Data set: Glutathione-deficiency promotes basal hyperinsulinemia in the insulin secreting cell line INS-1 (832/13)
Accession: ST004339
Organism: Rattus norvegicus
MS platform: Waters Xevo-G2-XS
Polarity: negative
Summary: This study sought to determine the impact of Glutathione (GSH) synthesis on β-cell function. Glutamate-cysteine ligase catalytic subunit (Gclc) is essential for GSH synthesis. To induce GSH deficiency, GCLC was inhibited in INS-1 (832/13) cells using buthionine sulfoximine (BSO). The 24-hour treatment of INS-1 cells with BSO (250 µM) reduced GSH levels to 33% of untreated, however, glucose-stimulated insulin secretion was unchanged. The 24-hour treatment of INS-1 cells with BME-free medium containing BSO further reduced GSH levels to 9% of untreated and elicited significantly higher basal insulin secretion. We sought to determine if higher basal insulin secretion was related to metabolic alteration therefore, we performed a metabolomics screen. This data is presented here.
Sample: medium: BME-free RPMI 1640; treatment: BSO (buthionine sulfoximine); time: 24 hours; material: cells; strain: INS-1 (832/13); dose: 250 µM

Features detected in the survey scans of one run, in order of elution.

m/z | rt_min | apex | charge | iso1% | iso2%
633.047 | 7.29 | 7.1e3 | 1 | 23 | -
360.103 | 7.29 | 5.7e3 | 1 | 24 | -
401.066 | 7.30 | 5.0e4 | 1 | 14 | -
292.084 | 7.30 | 7.9e3 | - | - | -
219.976 | 7.30 | 5.9e3 | - | - | -
259.970 | 7.30 | 5.7e3 | - | - | -
389.051 | 7.30 | 5.6e3 | 1 | 23 | -
454.109 | 7.30 | 4.8e3 | - | - | -
140.011 | 7.30 | 7.7e4 | 1 | 8 | -
237.987 | 7.30 | 1.3e4 | - | - | -
291.961 | 7.30 | 5.4e3 | - | - | -
514.036 | 7.30 | 5.0e3 | - | - | -
548.113 | 7.31 | 5.3e3 | 1 | 34 | -
480.011 | 7.31 | 5.2e3 | - | - | -
285.071 | 7.31 | 8.7e3 | - | - | -
217.988 | 7.31 | 6.2e3 | - | - | -
427.144 | 7.31 | 5.2e3 | - | - | -
457.156 | 7.32 | 1.1e4 | 1 | 24 | -
619.069 | 7.33 | 1.7e4 | 1 | 20 | 8
422.139 | 7.34 | 5.1e3 | - | - | -
381.114 | 7.34 | 1.5e4 | 1 | 18 | -
315.082 | 7.34 | 1.1e4 | - | - | -
254.914 | 7.35 | 5.1e4 | - | - | -
333.092 | 7.35 | 1.8e4 | 1 | 17 | -
296.869 | 7.35 | 6.4e4 | - | - | -
326.187 | 7.35 | 9.7e3 | - | - | -
434.812 | 7.35 | 7.8e3 | - | - | -
346.086 | 7.35 | 7.6e3 | 1 | 26 | -
297.869 | 7.35 | 5.7e3 | - | - | -
449.072 | 7.35 | 5.5e3 | - | - | -
356.837 | 7.35 | 5.2e3 | - | - | -
554.033 | 7.35 | 4.9e3 | - | - | -
314.880 | 7.36 | 4.1e4 | - | - | -
346.090 | 7.36 | 8.7e3 | 1 | 23 | -
297.152 | 7.36 | 5.5e3 | 1 | 23 | -
374.847 | 7.36 | 2.6e4 | 1 | 14 | -
388.058 | 7.36 | 1.4e4 | - | - | -
241.013 | 7.36 | 1.2e4 | - | - | -
248.970 | 7.36 | 1.0e4 | - | - | -
237.901 | 7.36 | 5.2e3 | - | - | -
339.199 | 7.37 | 7.2e3 | 1 | 23 | -
252.921 | 7.37 | 7.2e3 | - | - | -
325.183 | 7.37 | 5.8e4 | - | - | -
387.046 | 7.37 | 2.8e4 | - | - | -
311.168 | 7.37 | 1.6e4 | 1 | 20 | 8
294.883 | 7.37 | 9.9e3 | - | - | -
265.149 | 7.37 | 5.2e3 | - | - | -
399.923 | 7.38 | 6.7e4 | 1 | 5 | 4
234.914 | 7.38 | 4.9e4 | - | - | -
271.057 | 7.38 | 4.1e4 | - | - | -
289.068 | 7.38 | 1.8e4 | - | - | -
404.129 | 7.38 | 9.8e3 | - | - | -
294.879 | 7.38 | 9.4e3 | 1 | 16 | -
312.891 | 7.38 | 6.9e3 | 1 | 17 | -
228.051 | 7.38 | 2.7e4 | 1 | 10 | -
246.061 | 7.38 | 1.7e4 | - | - | -
356.989 | 7.38 | 1.1e4 | - | - | -
518.981 | 7.38 | 5.7e3 | 1 | 18 | -
877.324 | 7.39 | 1.3e4 | 1 | 44 | -
383.075 | 7.39 | 7.2e3 | 1 | 21 | -
336.999 | 7.39 | 5.0e3 | - | - | -
322.045 | 7.39 | 4.6e4 | - | - | -
188.055 | 7.39 | 1.0e4 | - | - | -
322.994 | 7.40 | 1.3e4 | - | - | -
548.085 | 7.40 | 8.8e3 | - | - | -
380.999 | 7.40 | 4.9e3 | - | - | -
712.761 | 7.40 | 7.7e3 | 2 | 88 | -
214.939 | 7.40 | 6.2e3 | - | - | -
408.124 | 7.41 | 3.2e4 | - | - | -
545.979 | 7.41 | 1.5e4 | 1 | 12 | -
134.046 | 7.41 | 6.1e3 | - | - | -
442.013 | 7.41 | 5.4e3 | - | - | -
307.151 | 7.41 | 4.7e4 | - | - | -
503.999 | 7.41 | 3.3e4 | 1 | 15 | -
243.019 | 7.41 | 2.7e4 | - | - | -
187.108 | 7.41 | 2.3e4 | - | - | -
448.003 | 7.41 | 2.3e4 | 1 | 12 | -
853.051 | 7.41 | 7.4e3 | 1 | 25 | -
263.159 | 7.41 | 7.3e3 | 1 | 13 | -
408.010 | 7.42 | 8.2e4 | 1 | 9 | 2
426.402 | 7.42 | 6.8e4 | - | - | -
572.078 | 7.42 | 5.9e4 | 1 | 16 | 4
427.401 | 7.42 | 3.3e4 | - | - | -
467.977 | 7.42 | 1.3e4 | 1 | 15 | -
427.611 | 7.42 | 7.1e3 | - | - | -
354.062 | 7.42 | 4.5e4 | 1 | 12 | 6
390.114 | 7.42 | 2.5e4 | 1 | 16 | -
485.987 | 7.42 | 9.1e3 | 1 | 20 | -
323.029 | 7.42 | 8.2e3 | - | - | -
404.056 | 7.42 | 6.5e3 | - | - | -
372.104 | 7.43 | 1.0e4 | 1 | 24 | 10
446.069 | 7.43 | 7.4e3 | - | - | -
576.196 | 7.43 | 5.7e3 | 1 | 35 | -
440.140 | 7.44 | 1.9e4 | - | - | -
629.135 | 7.44 | 1.5e4 | 1 | 25 | -
244.045 | 7.44 | 1.4e4 | - | - | -
467.090 | 7.44 | 8.9e3 | 1 | 19 | 15
128.034 | 7.44 | 7.9e3 | - | - | -
320.992 | 7.44 | 6.3e3 | - | - | -
146.045 | 7.44 | 1.3e4 | 1 | 8 | -
537.181 | 7.44 | 1.2e4 | 1 | 31 | -
424.049 | 7.44 | 5.0e3 | - | - | -
396.053 | 7.45 | 2.1e4 | 1 | 16 | 11
276.072 | 7.45 | 1.1e4 | - | - | -
376.101 | 7.45 | 6.2e3 | - | - | -
409.128 | 7.45 | 5.7e3 | - | - | -
401.070 | 7.45 | 2.7e4 | 1 | 14 | 12
346.055 | 7.45 | 1.4e4 | - | - | -
463.169 | 7.45 | 1.2e4 | 1 | 23 | -
433.200 | 7.45 | 7.4e3 | 1 | 19 | -
477.189 | 7.46 | 5.4e4 | 1 | 18 | 4
476.193 | 7.46 | 9.8e3 | - | - | -
290.088 | 7.46 | 9.2e3 | - | - | -
308.098 | 7.46 | 5.1e4 | 1 | 13 | 4
174.040 | 7.46 | 3.8e4 | - | - | -
182.058 | 7.46 | 3.5e4 | 1 | 6 | -
96.968 | 7.46 | 3.4e4 | - | - | -
228.063 | 7.46 | 2.6e4 | - | - | -
237.090 | 7.46 | 2.2e4 | 1 | 12 | -
122.983 | 7.46 | 1.4e4 | - | - | -
628.158 | 7.46 | 1.1e4 | - | - | -
829.234 | 7.46 | 7.9e3 | 1 | 27 | -
274.072 | 7.46 | 6.8e3 | - | - | -
204.049 | 7.46 | 6.8e3 | - | - | -
280.036 | 7.47 | 5.2e4 | - | - | -
239.017 | 7.47 | 3.0e4 | - | - | -
288.091 | 7.47 | 1.3e4 | - | - | -
1012.304 | 7.47 | 7.0e3 | 1 | 28 | -
405.127 | 7.47 | 6.3e3 | - | - | -
120.011 | 7.47 | 6.0e3 | - | - | -
449.152 | 7.47 | 6.9e4 | 1 | 17 | 4
315.097 | 7.47 | 2.8e4 | - | - | -
133.013 | 7.47 | 7.2e3 | - | - | -
186.040 | 7.48 | 9.8e3 | - | - | -
314.104 | 7.48 | 6.4e3 | - | - | -
316.084 | 7.48 | 4.5e4 | 1 | 12 | 6
190.034 | 7.48 | 5.6e3 | - | - | -
285.120 | 7.49 | 1.1e4 | - | - | -
301.071 | 7.49 | 7.6e3 | - | - | -
284.118 | 7.49 | 5.1e3 | - | - | -
275.086 | 7.49 | 4.5e4 | - | - | -
166.974 | 7.49 | 2.3e4 | - | - | -
184.985 | 7.49 | 2.1e4 | - | - | -
226.942 | 7.50 | 1.6e4 | 1 | 9 | 7
148.964 | 7.50 | 1.6e4 | - | - | -
244.951 | 7.50 | 1.3e4 | - | - | -
1005.166 | 7.50 | 7.2e3 | 3 | 171 | -
205.034 | 7.50 | 5.5e3 | 1 | 16 | -
304.116 | 7.50 | 5.5e3 | - | - | -
156.935 | 7.50 | 8.9e3 | - | - | -
210.991 | 7.51 | 1.6e4 | - | - | -
255.235 | 7.51 | 7.0e3 | - | - | -
154.974 | 7.52 | 4.7e4 | - | - | -
132.029 | 7.53 | 2.2e4 | - | - | -
214.943 | 7.53 | 1.8e4 | - | - | -
203.103 | 7.53 | 7.8e3 | - | - | -
1179.580 | 7.53 | 2.2e4 | 2 | 138 | -
232.950 | 7.53 | 1.3e4 | - | - | -
786.050 | 7.53 | 5.6e3 | 3 | 140 | -
136.963 | 7.54 | 1.7e4 | - | - | -
429.128 | 7.54 | 1.2e4 | 1 | 23 | -
380.677 | 7.55 | 1.8e4 | 2 | 38 | -
362.118 | 7.55 | 5.9e3 | - | - | -
642.323 | 7.55 | 5.1e3 | 1 | 36 | -
421.146 | 7.55 | 2.8e4 | 1 | 19 | -
243.061 | 7.55 | 2.2e4 | - | - | -
438.019 | 7.55 | 2.0e4 | 1 | 20 | -
407.130 | 7.55 | 1.5e4 | - | - | -
300.049 | 7.55 | 5.9e3 | - | - | -
262.074 | 7.56 | 3.6e4 | 1 | 18 | -
244.045 | 7.56 | 1.0e4 | - | - | -
233.957 | 7.56 | 7.9e3 | - | - | -
405.119 | 7.56 | 6.3e3 | - | - | -
422.526 | 7.56 | 6.2e3 | - | - | -
424.138 | 7.56 | 6.2e3 | - | - | -
270.103 | 7.56 | 6.1e3 | - | - | -
601.293 | 7.56 | 6.0e3 | 1 | 33 | -
423.123 | 7.56 | 5.4e3 | - | - | -
302.068 | 7.56 | 4.3e4 | 1 | 10 | -
751.330 | 7.57 | 6.2e3 | 2 | 73 | -
318.093 | 7.57 | 8.6e3 | - | - | -
173.008 | 7.58 | 5.7e4 | - | - | -
286.068 | 7.59 | 7.7e4 | - | - | -
229.048 | 7.59 | 2.1e4 | 1 | 10 | -
248.973 | 7.59 | 1.2e4 | - | - | -
304.078 | 7.60 | 5.9e4 | 1 | 12 | -
193.023 | 7.60 | 1.4e4 | - | - | -
247.058 | 7.60 | 1.2e4 | - | - | -
112.011 | 7.60 | 9.1e3 | - | - | -
294.993 | 7.61 | 2.5e4 | 1 | 16 | -
337.043 | 7.61 | 6.2e3 | - | - | -
191.270 | 7.61 | 3.9e4 | - | - | -
296.983 | 7.61 | 5.8e3 | - | - | -
129.018 | 7.62 | 1.0e4 | - | - | -
130.997 | 7.62 | 4.9e3 | - | - | -
255.232 | 7.62 | 7.6e3 | - | - | -
665.291 | 7.63 | 4.9e3 | 2 | 57 | -
441.033 | 7.64 | 1.7e4 | 1 | 21 | 7
423.022 | 7.64 | 5.7e3 | - | - | -
403.198 | 7.64 | 6.6e4 | 1 | 4 | -
